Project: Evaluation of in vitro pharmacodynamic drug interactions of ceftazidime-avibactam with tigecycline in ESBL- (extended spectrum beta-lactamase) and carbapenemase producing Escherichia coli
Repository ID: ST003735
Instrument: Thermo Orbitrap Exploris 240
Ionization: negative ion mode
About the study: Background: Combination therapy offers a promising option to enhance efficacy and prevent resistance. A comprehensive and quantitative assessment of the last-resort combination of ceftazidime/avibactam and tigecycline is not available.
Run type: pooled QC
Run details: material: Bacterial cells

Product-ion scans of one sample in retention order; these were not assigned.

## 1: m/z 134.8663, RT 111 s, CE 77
dominant (over 40%): [134.8656]
minor (up to 10%): [99.9260]

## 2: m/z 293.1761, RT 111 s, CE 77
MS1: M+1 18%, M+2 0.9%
dominant (over 40%): [220.1470,221.1550,236.1057]
minor (up to 10%): [71.0141,96.9605,106.0416,192.1169,193.1586,194.9750,236.1340,274.8815,293.1793]

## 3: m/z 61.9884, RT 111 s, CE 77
dominant (over 40%): [61.9885]
minor (up to 10%): [45.9935]

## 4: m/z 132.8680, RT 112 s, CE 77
dominant (over 40%): [132.8681]
minor (up to 10%): [65.0146,106.0409]

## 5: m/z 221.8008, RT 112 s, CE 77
dominant (over 40%): [123.9023]
intermediate (10 to 40%): [221.8009]
minor (up to 10%): [54.0646]

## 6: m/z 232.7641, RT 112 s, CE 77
dominant (over 40%): [132.8681,134.8656,214.9146]
intermediate (10 to 40%): [59.9296,67.9111,232.7655]
minor (up to 10%): [59.9175,178.9535,207.0852]

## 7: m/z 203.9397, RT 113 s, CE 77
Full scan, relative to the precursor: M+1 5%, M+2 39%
dominant (over 40%): [106.0412]
intermediate (10 to 40%): [203.9388]
minor (up to 10%): [80.0048,160.0491]

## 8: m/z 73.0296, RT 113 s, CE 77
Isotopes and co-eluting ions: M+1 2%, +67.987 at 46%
dominant (over 40%): [73.0296]
minor (up to 10%): [45.9316]

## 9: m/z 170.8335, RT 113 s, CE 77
dominant (over 40%): [79.9575]
intermediate (10 to 40%): [107.0504,170.8336]
minor (up to 10%): [65.0148,144.0566]

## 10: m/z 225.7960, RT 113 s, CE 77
dominant (over 40%): [125.9000]
intermediate (10 to 40%): [123.9023,127.8976]
minor (up to 10%): [86.1154,93.0407,225.7970]

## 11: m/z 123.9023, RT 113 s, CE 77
dominant (over 40%): [123.9023]
intermediate (10 to 40%): [41.0146,82.0415]
minor (up to 10%): [82.0300]

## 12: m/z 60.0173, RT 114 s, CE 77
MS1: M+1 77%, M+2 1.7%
dominant (over 40%): [60.0173]
minor (up to 10%): [59.9856]
